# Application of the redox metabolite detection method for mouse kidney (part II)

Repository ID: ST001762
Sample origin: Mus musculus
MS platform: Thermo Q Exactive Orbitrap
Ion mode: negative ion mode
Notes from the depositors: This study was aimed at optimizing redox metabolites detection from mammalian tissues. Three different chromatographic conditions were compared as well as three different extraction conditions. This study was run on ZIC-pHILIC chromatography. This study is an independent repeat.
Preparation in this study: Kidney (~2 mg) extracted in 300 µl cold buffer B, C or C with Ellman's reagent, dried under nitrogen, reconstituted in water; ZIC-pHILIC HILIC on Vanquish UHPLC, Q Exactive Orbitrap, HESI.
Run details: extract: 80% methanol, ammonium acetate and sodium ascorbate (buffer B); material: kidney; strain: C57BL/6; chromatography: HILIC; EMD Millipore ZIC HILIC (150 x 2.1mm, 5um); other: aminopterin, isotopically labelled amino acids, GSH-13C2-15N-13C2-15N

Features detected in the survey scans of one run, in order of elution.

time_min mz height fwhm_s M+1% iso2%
5.61 232.046 6.8e4 4 - -
5.63 227.104 9.9e4 17 - -
5.63 113.024 3.8e5 19 - -
5.63 233.030 3.7e5 11 - -
5.63 294.994 1.4e5 28 - -
5.63 143.035 1.2e5 25 - -
5.63 128.029 8.4e4 7 - -
5.63 263.077 7.5e4 19 - -
5.63 190.010 7.4e4 13 - -
5.63 415.184 6.9e4 21 - -
5.63 221.155 6.9e4 7 - -
5.65 354.141 4.8e5 10 17 -
5.66 195.076 3.4e5 19 - -
5.66 155.002 2.7e5 12 - -
5.66 74.025 1.9e5 19 - -
5.66 404.132 1.8e5 11 - -
5.66 99.009 1.6e5 10 - -
5.66 139.999 1.5e5 9 - -
5.66 334.045 1.3e5 15 - -
5.66 98.025 8.5e4 16 - -
5.66 279.039 8.2e4 12 - -
5.66 163.025 7.9e4 12 - -
5.66 170.997 7.5e4 10 - -
5.66 395.020 6.8e4 6 - -
5.68 231.099 2.6e5 15 - -
5.68 203.020 2.3e5 18 - -
5.68 329.048 2.0e5 26 18 -
5.68 193.082 1.6e5 6 - -
5.68 405.171 1.2e5 18 - -
5.68 334.027 9.8e4 13 - -
5.68 347.062 9.6e4 16 - -
5.68 321.100 9.1e4 8 - -
5.68 243.015 8.8e4 12 - -
5.68 213.013 7.4e4 7 - -
5.68 400.137 6.8e4 12 - -
5.70 322.115 3.8e5 12 20 -
5.71 142.051 4.3e5 19 - -
5.71 260.041 1.2e5 12 - -
5.71 262.058 9.5e4 16 - -
5.71 200.174 7.2e4 19 - -
5.71 113.061 6.6e4 9 - -
5.73 386.132 1.2e5 10 - -
5.73 372.105 4.4e5 15 16 -
5.73 142.999 4.3e5 7 - -
5.73 196.073 3.9e5 16 - -
5.73 205.160 1.4e5 146 - -
5.73 146.028 1.3e5 16 - -
5.73 230.115 1.2e5 19 - -
5.73 334.078 1.1e5 25 - -
5.76 330.069 6.4e5 16 13 -
5.76 150.017 3.6e5 22 - -
5.76 418.099 2.8e5 15 17 -
5.76 302.001 2.6e5 15 - -
5.76 128.030 2.4e5 9 - -
5.76 126.905 2.1e5 19 - -
5.76 144.976 1.9e5 146 - -
5.76 186.041 1.0e5 6 - -
5.76 213.186 1.0e5 10 - -
5.76 449.025 8.8e4 10 - -
5.76 279.060 8.4e4 10 - -
5.76 317.126 7.3e4 25 - -
5.76 276.018 7.2e4 25 - -
5.78 176.039 1.7e5 19 - -
5.78 352.089 1.7e5 22 - -
5.78 307.066 1.7e5 6 - -
5.78 488.109 9.1e4 13 - -
5.78 262.716 8.6e4 3 - -
5.78 149.995 7.9e4 22 - -
5.81 155.010 5.9e5 16 - -
5.81 305.030 4.7e5 21 - -
5.81 825.222 1.4e5 16 - -
5.81 264.109 1.1e5 20 - -
5.81 579.120 1.1e5 14 - -
5.81 218.086 1.0e5 15 - -
5.81 116.934 9.9e4 29 - -
5.81 281.115 9.5e4 22 - -
5.81 267.054 9.0e4 7 - -
5.81 215.838 8.0e4 16 - -
5.81 131.010 7.9e4 13 - -
5.81 145.051 7.8e4 31 - -
5.81 130.023 7.3e4 10 - -
5.81 453.094 7.1e4 4 - -
5.81 133.087 6.7e4 27 - -
5.83 142.999 6.1e5 6 - -
5.83 135.025 3.5e5 9 - -
5.83 139.999 2.0e5 13 - -
5.83 137.941 1.5e5 83 - -
5.83 147.066 1.5e5 19 - -
5.83 158.119 1.5e5 18 - -
5.83 176.057 1.2e5 22 - -
5.83 228.205 1.0e5 22 - -
5.83 163.062 9.3e4 24 - -
5.83 760.257 8.2e4 7 - -
5.83 72.993 8.1e4 24 - -
5.85 137.024 5.5e5 19 - -
5.85 129.032 1.7e5 15 - -
5.85 149.046 1.6e5 13 - -
5.85 452.593 1.2e5 18 - -
5.85 267.093 1.1e5 3 - -
5.85 169.087 1.0e5 25 - -
5.85 257.078 7.7e4 15 - -
5.88 135.027 3.5e5 9 - -
5.88 135.038 3.4e5 12 - -
5.88 344.036 3.2e5 23 24 -
5.88 573.112 2.3e5 13 23 -
5.88 319.079 1.8e5 16 - -
5.88 160.098 1.7e5 18 - -
5.88 362.121 1.3e5 11 - -
5.88 78.959 9.8e4 7 - -
5.88 410.169 9.1e4 9 - -
5.88 356.130 8.1e4 6 - -
5.88 128.997 7.8e4 18 - -
5.88 200.104 6.8e4 6 - -
5.90 268.071 6.8e5 19 - -
5.90 351.057 6.5e5 22 13 -
5.90 202.109 2.8e5 22 - -
5.90 738.273 2.2e5 12 - -
5.90 161.009 1.9e5 22 - -
5.90 184.098 1.5e5 19 - -
5.90 803.240 1.5e5 13 - -
5.90 250.057 1.2e5 4 - -
5.90 92.025 1.0e5 16 - -
5.90 365.051 8.6e4 10 - -
5.90 449.240 8.6e4 10 13 -
5.90 155.108 7.6e4 16 - -
5.90 324.073 7.0e4 15 - -
5.90 331.073 6.9e4 3 - -
5.92 379.071 9.2e4 15 - -
5.93 290.059 2.6e5 17 - -
5.93 307.105 1.6e5 12 - -
5.93 543.140 1.5e5 18 - -
5.93 281.089 1.3e5 11 28 -
5.93 171.066 1.2e5 4 - -
5.93 435.067 8.9e4 15 12 -
5.93 229.083 8.6e4 19 - -
5.93 492.171 8.4e4 18 - -
5.93 174.013 7.7e4 10 - -
5.95 277.050 1.2e5 21 - -
5.95 283.069 6.6e5 19 11 -
5.95 267.089 4.2e5 17 - -
5.95 217.119 2.6e5 15 - -
5.95 475.352 1.8e5 4 - -
5.95 233.078 1.5e5 19 - -
5.95 285.146 1.4e5 19 - -
5.95 267.054 1.2e5 3 - -
5.95 323.031 1.1e5 13 - -
5.95 674.219 9.6e4 18 52 -
5.95 185.118 8.8e4 25 - -
5.95 239.060 7.5e4 12 - -
5.95 224.083 7.3e4 26 - -
5.95 653.239 6.8e4 10 - -
5.95 307.027 6.7e4 6 - -
5.95 254.220 6.6e4 13 - -
5.98 267.062 2.5e5 7 - -
5.98 244.094 2.5e5 16 - -
5.98 323.101 1.3e5 3 - -
5.98 227.072 1.0e5 4 - -
5.98 277.122 7.4e4 3 - -
6.00 201.113 6.5e5 21 14 -
6.00 165.032 4.0e5 19 - -
6.00 652.236 2.7e5 11 - -
6.00 424.580 1.9e5 22 27 -
6.00 455.106 1.9e5 14 - -
6.00 129.056 1.7e5 143 - -
6.00 441.091 1.7e5 18 8 -
6.00 173.540 1.6e5 24 - -
6.00 267.093 1.1e5 7 - -
6.00 235.121 1.0e5 47 - -
6.00 306.077 8.0e4 4 - -
6.00 433.114 7.4e4 12 - -
6.00 255.365 6.7e4 4 - -
6.03 406.135 5.5e5 16 - -
6.03 100.053 1.9e5 18 - -
6.03 445.115 1.5e5 14 - -
6.03 78.959 1.2e5 9 - -
6.03 287.052 7.1e4 16 - -
6.03 271.082 6.7e4 19 - -
6.05 124.988 6.1e5 22 8 -
6.05 117.075 2.9e5 18 - -
6.05 178.543 1.7e5 18 - -
6.05 422.109 1.3e5 13 - -
6.05 88.040 9.2e4 24 - -
6.05 425.081 8.0e4 9 64 -
6.07 134.082 1.7e5 21 - -
6.07 113.036 1.7e5 24 - -
6.07 769.318 1.2e5 13 - -
6.07 138.020 1.1e5 138 - -
6.07 157.051 9.1e4 13 - -
6.07 125.900 9.0e4 16 - -
6.07 337.061 7.7e4 18 - -
6.07 267.233 7.1e4 5 - -
6.07 94.993 6.7e4 6 - -
6.07 238.128 6.7e4 12 - -
6.09 394.046 1.2e5 17 - -
6.09 318.047 1.0e5 14 - -
6.10 112.040 1.4e5 28 - -
6.10 249.150 1.0e5 73 - -
6.10 763.566 1.0e5 27 - -
6.10 407.139 9.0e4 15 - -
6.12 126.020 5.0e5 19 - -
